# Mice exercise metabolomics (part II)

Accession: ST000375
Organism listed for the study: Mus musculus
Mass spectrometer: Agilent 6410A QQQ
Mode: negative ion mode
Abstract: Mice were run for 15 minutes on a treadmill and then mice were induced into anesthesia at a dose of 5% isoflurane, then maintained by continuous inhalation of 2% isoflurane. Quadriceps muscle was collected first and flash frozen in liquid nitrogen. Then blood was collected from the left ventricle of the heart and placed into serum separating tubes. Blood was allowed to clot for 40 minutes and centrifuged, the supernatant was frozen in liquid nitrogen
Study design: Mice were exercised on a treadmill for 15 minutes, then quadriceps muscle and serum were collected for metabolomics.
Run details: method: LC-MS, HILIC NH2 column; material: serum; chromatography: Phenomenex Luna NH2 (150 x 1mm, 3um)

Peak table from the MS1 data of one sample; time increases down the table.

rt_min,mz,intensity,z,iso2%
8.40,164.838,6.7e2,-,-
8.41,177.042,1.0e3,-,-
8.41,241.216,7.0e2,-,-
8.45,136.937,1.0e3,-,-
8.46,194.909,1.3e3,-,-
8.46,330.976,1.1e3,-,-
8.46,271.087,9.9e2,-,-
8.48,235.181,1.1e3,-,-
8.48,257.925,7.8e2,-,-
8.50,326.033,7.8e2,-,-
8.50,211.064,6.7e2,-,-
8.51,143.109,2.0e3,-,-
8.51,997.013,1.3e3,-,-
8.51,705.991,9.5e2,-,-
8.51,288.072,7.3e2,-,-
8.53,241.219,9.8e2,-,-
8.53,388.819,6.8e2,-,-
8.55,316.064,1.1e3,-,-
8.55,281.249,6.6e2,-,-
8.56,227.203,1.4e3,-,-
8.56,276.055,8.5e2,-,-
8.58,365.034,7.4e2,-,-
8.60,280.984,1.2e3,-,-
8.63,276.049,9.1e2,-,-
8.63,444.974,7.9e2,-,-
8.65,234.005,7.2e2,-,-
8.66,256.238,1.4e3,-,-
8.68,185.155,7.3e2,-,-
8.70,430.976,7.9e2,-,-
8.70,174.957,6.6e2,-,-
8.71,235.183,1.2e3,-,-
8.75,334.148,7.5e2,-,-
8.80,250.983,6.9e2,-,-
8.81,494.968,8.8e2,-,-
8.83,208.073,1.8e3,-,-
8.83,233.928,9.8e2,-,-
8.85,365.031,7.5e2,-,-
8.88,250.039,9.5e2,-,-
8.90,129.093,1.2e3,-,-
8.90,327.018,8.6e2,-,-
8.90,211.067,7.1e2,-,-
8.91,180.993,1.1e3,-,-
8.91,326.030,8.9e2,-,-
8.93,92.929,8.8e2,-,-
8.95,250.042,1.1e3,-,-
8.95,234.927,1.0e3,-,-
8.95,195.036,8.6e2,-,-
8.96,194.907,1.3e3,-,-
8.96,334.154,9.3e2,-,-
8.96,284.270,8.9e2,-,-
8.96,594.961,8.9e2,-,-
8.98,380.976,9.0e2,-,-
9.01,248.046,1.9e3,-,-
9.01,329.092,1.0e3,-,-
9.01,135.972,8.0e2,-,-
9.01,115.042,6.8e2,-,-
9.03,444.977,8.0e2,-,-
9.05,209.068,9.5e2,-,-
9.06,232.996,8.4e2,-,-
9.08,199.805,1.4e3,-,-
9.08,136.893,1.2e3,-,-
9.08,327.023,7.7e2,-,-
9.08,116.965,7.5e2,-,-
9.10,241.218,1.0e3,-,-
9.11,234.924,1.1e3,-,-
9.16,180.993,1.2e3,-,-
9.16,314.909,7.7e2,-,-
9.18,174.060,6.8e2,-,-
9.18,173.959,6.8e2,-,-
9.20,177.045,7.7e2,-,-
9.20,144.067,7.1e2,-,-
9.20,281.252,6.7e2,-,-
9.21,341.036,1.0e3,-,-
9.23,94.926,7.0e2,-,-
9.25,136.891,1.1e3,-,-
9.26,806.988,9.2e2,-,-
9.26,262.058,8.5e2,-,-
9.26,288.069,7.7e2,-,-
9.26,234.005,7.0e2,-,-
9.26,388.824,6.9e2,-,-
9.31,177.039,7.4e2,-,-
9.33,347.089,9.3e2,-,-
9.35,227.202,1.2e3,-,-
9.36,336.899,1.4e3,-,-
9.36,330.082,1.2e3,-,-
9.36,276.051,1.1e3,-,-
9.36,288.067,8.8e2,-,-
9.36,316.066,8.6e2,-,-
9.38,345.091,2.1e3,-,-
9.38,332.917,1.3e3,-,-
9.38,334.149,1.2e3,-,-
9.38,329.096,1.0e3,-,-
9.38,331.102,1.0e3,-,-
9.38,284.266,6.8e2,-,-
9.40,271.159,1.1e3,-,-
9.40,365.033,1.0e3,-,-
9.40,347.095,9.8e2,-,-
9.40,198.957,7.7e2,-,-
9.40,260.919,6.9e2,-,-
9.41,263.054,1.9e3,-,-
9.41,276.932,9.3e2,-,-
9.43,160.843,1.4e3,-,-
9.43,257.925,1.2e3,-,-
9.43,121.030,9.5e2,-,-
9.43,435.085,7.2e2,-,-
9.43,329.924,6.9e2,-,-
9.43,389.020,6.8e2,-,-
9.45,171.140,2.0e3,-,-
9.45,136.893,1.1e3,-,-
9.45,259.923,9.4e2,-,-
9.45,311.913,9.1e2,-,-
9.45,880.017,8.5e2,-,-
9.45,161.843,8.0e2,-,-
9.45,694.954,6.8e2,-,-
9.45,214.913,6.6e2,-,-
9.46,280.985,1.0e3,-,-
9.48,330.083,1.0e3,-,-
9.48,211.066,8.0e2,-,-
9.48,388.133,7.0e2,-,-
9.48,214.917,6.8e2,-,-
9.50,336.902,1.1e3,-,-
9.50,159.846,7.5e2,-,-
9.50,394.975,7.2e2,-,-
9.55,234.923,1.1e3,-,-
9.55,288.070,9.0e2,-,-
9.58,997.015,9.8e2,-,-
9.58,327.019,9.4e2,-,-
9.65,331.104,8.9e2,-,-
9.65,250.983,8.2e2,-,-
9.66,170.834,7.0e2,-,-
9.68,234.926,1.1e3,-,-
9.70,388.136,7.9e2,-,-
9.70,341.037,7.1e2,-,-
9.71,271.159,1.0e3,-,-
9.73,193.057,1.7e3,-,-
9.73,271.086,9.1e2,-,-
9.73,329.098,8.2e2,-,-
9.76,280.983,8.8e2,-,-
9.76,380.975,6.7e2,-,-
9.78,177.044,7.3e2,-,-
9.80,341.030,9.1e2,-,-
9.80,347.093,8.3e2,-,-
9.80,313.913,6.8e2,-,-
9.81,176.047,1.7e3,-,-
9.81,327.025,8.3e2,-,-
9.81,194.989,7.1e2,-,-
9.83,199.806,1.7e3,-,-
9.83,230.988,1.3e3,-,-
9.83,136.893,9.9e2,-,-
9.85,287.914,1.1e3,-,-
9.85,170.837,6.7e2,-,-
9.86,314.908,8.7e2,-,-
9.86,250.044,8.7e2,-,-
9.86,177.040,7.6e2,-,-
9.88,326.032,8.6e2,-,-
9.88,159.845,7.8e2,-,-
9.90,280.987,1.0e3,-,-
9.90,276.055,9.8e2,-,-
9.90,159.847,7.1e2,-,-
9.90,364.888,6.6e2,-,-
9.91,250.981,9.3e2,-,-
9.93,263.057,1.9e3,-,-
9.93,214.915,6.6e2,-,-
9.95,347.090,8.7e2,-,-
9.96,193.055,1.8e3,-,-
9.96,180.992,9.6e2,-,-
9.96,330.974,8.6e2,-,-
9.98,262.059,7.9e2,-,-
9.98,173.957,7.7e2,-,-
10.00,345.088,1.6e3,1,-
10.00,195.035,1.0e3,-,-
10.00,331.100,1.0e3,-,-
10.00,227.203,9.8e2,-,-
10.00,211.930,6.7e2,-,-
10.01,174.957,8.2e2,-,-
10.01,234.004,6.7e2,-,-
10.03,276.051,1.1e3,-,-
10.05,330.084,1.2e3,-,-
10.05,256.238,1.2e3,-,-
10.05,316.064,9.1e2,-,-
10.08,235.182,9.9e2,-,-
10.08,494.968,6.6e2,-,-
10.08,968.001,6.6e2,-,-
10.10,196.904,8.3e2,-,-
10.10,470.251,6.9e2,-,-
10.11,325.021,2.1e3,-,-
10.11,334.148,7.7e2,-,-
10.13,199.807,1.6e3,-,-
10.13,544.966,7.1e2,-,-
10.15,271.158,1.1e3,-,-
10.15,209.066,7.8e2,-,-
10.15,341.037,6.7e2,-,-
10.16,329.093,1.1e3,-,-
10.18,209.935,1.4e3,-,-
10.18,314.905,1.0e3,-,-
10.18,336.899,7.7e2,-,-
10.20,312.908,1.7e3,-,-
10.20,194.907,1.1e3,-,-
10.20,199.171,1.1e3,-,-
10.20,235.181,7.3e2,-,-
10.20,487.281,6.7e2,-,-
10.21,177.039,9.0e2,-,-
10.21,284.266,8.2e2,-,-
10.21,164.837,7.4e2,-,-
10.23,234.923,1.2e3,-,-
10.25,339.035,1.7e3,1,-
10.25,211.065,6.9e2,-,-
10.25,257.926,6.8e2,-,-
10.25,318.064,6.7e2,-,-
10.26,331.103,1.0e3,-,-
10.26,388.132,7.5e2,-,-
10.28,288.068,9.9e2,-,-
10.31,211.933,6.6e2,-,-
10.33,241.216,8.0e2,-,-
10.33,304.064,6.8e2,-,-
10.35,250.042,9.4e2,-,-
10.36,248.045,2.2e3,-,-
10.36,199.806,2.1e3,-,-
10.36,389.121,8.2e2,-,-
10.36,855.978,7.1e2,-,-
10.40,234.924,1.0e3,-,-
10.40,470.254,6.6e2,-,-
10.41,159.848,7.6e2,-,-
10.41,341.032,7.4e2,-,-
10.41,356.992,7.2e2,-,-
10.43,280.984,1.0e3,-,-
10.45,331.106,9.5e2,-,-
10.45,194.987,8.9e2,-,-
10.46,284.269,6.8e2,-,-
10.51,330.080,1.0e3,-,-
10.51,327.019,9.5e2,-,-
10.51,241.219,8.8e2,-,-
10.51,168.838,8.2e2,-,-
10.51,161.843,7.9e2,-,-
10.51,330.977,7.7e2,-,-
10.51,806.991,7.4e2,-,-
10.51,271.088,6.9e2,-,-
10.53,121.030,9.6e2,-,-
10.53,116.968,7.8e2,-,-
10.53,164.837,7.1e2,-,-
10.55,334.151,8.5e2,-,-
10.56,263.054,1.5e3,-,-
10.58,336.901,7.1e2,-,-
10.60,130.994,1.2e3,-,-
10.63,250.983,8.2e2,-,-
10.63,316.067,6.6e2,-,-
10.65,271.157,8.3e2,-,-
10.66,274.054,2.1e3,-,-
10.66,171.139,1.7e3,-,-
10.66,234.006,7.7e2,-,-
10.68,364.890,7.0e2,-,-
10.70,327.023,7.6e2,-,-
10.70,280.988,6.7e2,-,-
10.73,276.052,9.9e2,-,-
10.78,212.931,7.1e2,-,-
10.80,152.940,8.3e2,-,-
10.80,594.964,6.9e2,-,-
10.81,176.046,1.4e3,-,-
10.81,330.081,7.0e2,-,-
10.83,176.983,1.2e3,-,-
10.83,280.983,9.1e2,-,-
10.83,161.844,7.1e2,-,-
10.83,331.105,6.7e2,-,-
10.85,195.031,9.4e2,-,-
10.85,177.040,7.2e2,-,-
10.85,241.219,7.1e2,-,-
10.86,235.183,1.2e3,-,-
10.88,152.885,1.3e3,-,-
10.91,232.994,9.5e2,-,-
10.91,199.171,9.3e2,-,-
10.91,173.959,9.0e2,-,-
10.91,327.018,7.9e2,-,-
10.96,122.968,6.9e2,-,-
10.98,136.935,9.4e2,-,-
11.00,209.935,1.5e3,-,-
11.00,150.887,1.4e3,-,-
11.01,233.924,1.3e3,-,-
11.01,214.916,7.1e2,-,-
11.03,194.907,1.7e3,-,-
11.03,250.979,7.7e2,-,-
11.03,268.899,6.6e2,-,-
11.05,331.107,7.4e2,-,-
11.06,176.986,1.4e3,-,-
11.06,116.967,1.2e3,-,-
11.06,997.018,8.5e2,-,-
11.06,705.993,8.3e2,-,-
11.08,132.922,8.0e2,-,-
11.11,234.924,1.4e3,-,-
11.11,135.972,7.2e2,-,-
11.13,330.976,8.3e2,-,-
11.13,280.982,7.8e2,-,-
11.13,132.918,7.1e2,-,-
11.15,92.929,2.2e3,-,-
11.15,233.926,1.6e3,-,-
11.16,168.838,1.0e3,-,-
11.18,276.051,7.4e2,-,-
11.20,142.021,6.7e2,-,-
11.20,209.066,6.6e2,-,-
11.21,174.956,9.7e2,-,-
11.21,336.902,7.5e2,-,-
11.21,487.285,6.8e2,-,-
11.23,288.068,7.2e2,-,-
11.25,164.839,7.0e2,-,-
11.26,180.995,1.0e3,-,-
11.26,271.161,7.5e2,-,-
11.26,364.894,6.9e2,-,-
11.28,199.171,9.1e2,-,-
11.31,136.892,1.2e3,-,-
11.31,211.933,7.4e2,-,-
11.33,160.843,2.2e3,-,-
11.33,176.984,1.3e3,-,-
11.33,152.939,1.0e3,-,-
11.35,256.237,1.3e3,-,-
11.35,336.899,1.1e3,-,-
11.36,330.921,9.6e2,-,-
11.36,230.986,9.1e2,-,-
11.38,234.924,1.3e3,-,-
11.40,880.021,9.1e2,-,-
11.41,997.011,8.7e2,-,-
11.43,287.912,1.1e3,-,-
11.43,314.905,6.6e2,-,-
11.45,172.832,1.2e3,-,-
11.45,136.936,9.9e2,-,-
11.45,195.035,8.8e2,-,-
11.46,170.834,1.3e3,-,-
11.46,177.039,8.1e2,-,-
11.46,129.091,7.7e2,-,-
11.48,199.805,2.1e3,-,-
11.48,132.869,7.5e2,-,-
11.50,982.999,1.4e3,-,-
11.50,1040.036,1.0e3,-,-
11.50,347.089,8.1e2,-,-
11.51,274.052,2.0e3,-,-
11.51,162.840,1.9e3,-,-
11.51,234.922,1.6e3,-,-
11.51,806.989,1.1e3,-,-
11.51,180.996,8.0e2,-,-
11.55,417.072,8.1e2,-,-
11.58,312.911,1.1e3,-,-
11.58,256.242,9.6e2,-,-
11.58,287.917,8.6e2,-,-
11.58,330.978,6.9e2,-,-
11.60,250.043,6.7e2,-,-
11.61,263.058,9.0e2,-,-
11.63,176.047,1.3e3,-,-
11.63,288.072,6.7e2,-,-
11.65,263.054,1.1e3,-,-
11.65,330.920,9.8e2,-,-
11.65,152.884,8.1e2,-,-
11.65,152.939,7.7e2,-,-
11.65,144.068,6.6e2,-,-
11.66,230.991,7.7e2,-,-
11.68,92.929,1.6e3,-,-
11.68,116.967,1.0e3,-,-
11.70,1040.039,1.6e3,-,-
11.70,285.101,1.4e3,-,-
11.70,208.072,8.2e2,-,-
11.70,168.837,7.8e2,-,-
11.70,489.278,7.0e2,-,-
11.71,171.140,1.4e3,-,-
11.71,174.955,1.1e3,-,-
11.71,326.031,7.7e2,-,-
11.71,268.899,7.2e2,-,-
11.73,334.148,7.0e2,-,-
11.76,235.182,8.6e2,-,-
11.78,176.985,1.3e3,-,-
11.78,250.044,7.2e2,-,-
11.81,195.035,1.0e3,-,-
11.83,115.078,1.3e3,-,-
11.83,470.260,7.8e2,-,-
11.83,129.090,7.3e2,-,-
11.86,193.056,1.2e3,-,-
11.86,199.171,8.6e2,-,-
11.86,487.283,8.5e2,-,-
11.86,129.093,8.2e2,-,-
11.86,806.986,7.1e2,-,-
11.86,635.357,6.7e2,-,-
11.88,173.958,9.3e2,-,-
11.90,330.078,8.2e2,-,-
11.90,132.869,7.7e2,-,-
11.91,258.921,1.9e3,-,-
11.91,250.980,1.1e3,-,-
11.91,250.039,9.4e2,-,-
11.91,341.036,7.3e2,-,-
11.91,503.270,7.3e2,-,-
11.93,292.893,8.4e2,-,-
11.96,230.987,9.0e2,-,-
11.96,227.200,8.1e2,-,-
11.98,271.161,7.4e2,-,-
11.98,250.042,7.3e2,-,-
12.00,284.269,7.4e2,-,-
12.01,174.956,1.2e3,-,-
12.01,487.279,9.2e2,-,-
12.01,336.898,8.6e2,-,-
12.03,256.238,1.3e3,-,-
12.03,116.966,9.8e2,-,-
12.05,121.031,8.4e2,-,-
12.06,316.064,1.0e3,-,-
12.08,997.014,8.6e2,-,-
12.08,227.203,8.0e2,-,-
